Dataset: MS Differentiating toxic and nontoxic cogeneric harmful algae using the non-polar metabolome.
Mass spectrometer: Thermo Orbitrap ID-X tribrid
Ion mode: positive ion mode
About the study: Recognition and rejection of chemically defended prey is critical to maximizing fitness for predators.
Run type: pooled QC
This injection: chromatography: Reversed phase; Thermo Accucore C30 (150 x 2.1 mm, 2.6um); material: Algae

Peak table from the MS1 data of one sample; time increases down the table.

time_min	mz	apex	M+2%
2.50	554.463	2.9e6	-
2.50	886.583	2.8e6	-
2.50	784.573	8.4e5	-
2.50	656.452	7.8e5	-
2.50	384.347	6.4e5	-
2.51	764.487	3.3e6	32
2.51	700.478	1.8e6	-
2.51	652.500	1.8e6	-
2.51	770.557	1.0e6	-
2.51	760.536	7.9e5	-
2.51	705.434	7.4e5	-
2.52	788.567	4.5e6	12
2.52	405.213	3.9e6	-
2.52	510.436	3.8e6	-
2.52	431.384	2.8e6	-
2.52	786.552	2.8e6	-
2.52	409.329	1.7e6	-
2.52	756.541	1.1e6	-
2.52	473.431	9.6e5	-
2.52	404.373	8.2e5	-
2.52	606.440	7.4e5	-
2.52	844.594	6.3e5	-
2.52	244.191	6.3e5	-
2.52	940.651	6.2e5	-
2.53	868.570	1.1e6	-
2.53	780.541	7.1e5	-
2.53	854.614	6.7e5	-
2.53	596.525	5.5e5	-
2.54	500.374	2.7e6	-
2.54	728.510	2.1e6	12
2.54	852.620	5.7e5	-
2.55	466.410	3.3e6	-
2.55	962.648	2.2e6	73
2.55	934.617	1.5e6	25
2.55	917.591	1.4e6	32
2.55	950.635	6.0e5	-
2.55	471.366	5.9e5	-
2.56	608.473	1.2e6	-
2.56	312.326	1.2e6	-
2.56	714.446	1.1e6	-
2.56	730.526	9.0e5	-
2.56	658.468	6.8e5	-
2.57	422.384	2.0e6	-
2.57	830.578	1.4e6	-
2.57	405.357	8.4e5	-
2.57	427.339	7.4e5	-
2.57	772.573	6.2e5	-
2.57	834.609	5.8e5	-
2.58	832.594	3.5e6	-
2.58	926.636	1.7e6	22
2.58	838.604	1.4e6	24
2.58	702.494	1.2e6	-
2.58	802.477	6.3e5	-
2.58	682.468	5.4e5	-
2.59	974.584	1.6e6	-
2.59	1880.026	6.2e5	65
2.59	728.567	6.0e5	-
2.59	972.549	5.6e5	-
2.60	776.462	2.6e6	9
2.60	395.388	2.1e6	-
2.60	1875.071	1.9e6	92
2.60	546.437	1.1e6	-
2.60	852.599	9.4e5	-
2.60	412.415	8.6e5	-
2.61	678.494	1.9e6	-
2.61	378.358	1.9e6	-
2.61	361.331	1.5e6	-
2.61	766.526	1.3e6	-
2.61	564.447	8.6e5	-
2.61	706.525	7.4e5	-
2.61	293.248	6.5e5	-
2.62	436.342	1.9e6	-
2.62	806.557	1.6e6	-
2.62	478.389	1.2e6	-
2.62	776.439	1.0e6	42
2.62	767.509	8.1e5	-
2.62	768.512	7.7e5	-
2.62	492.405	5.8e5	-
2.63	843.558	4.6e6	10
2.63	683.450	1.3e6	-
2.63	769.507	9.8e5	-
2.63	478.410	7.4e5	-
2.63	414.442	6.2e5	-
2.63	826.532	6.0e5	-
2.64	363.335	4.4e6	-
2.64	992.682	3.2e6	34
2.64	936.569	2.6e6	13
2.64	704.510	2.1e6	-
2.64	826.604	2.0e6	13
2.64	806.534	1.9e6	25
2.64	744.541	1.7e6	-
2.64	753.612	1.2e6	-
2.64	385.390	1.2e6	-
2.64	465.430	1.2e6	-
2.64	342.350	9.8e5	-
2.64	455.334	9.1e5	-
2.64	848.513	8.7e5	-
2.64	1878.090	8.4e5	-
2.64	284.295	8.1e5	-
2.64	730.245	7.5e5	-
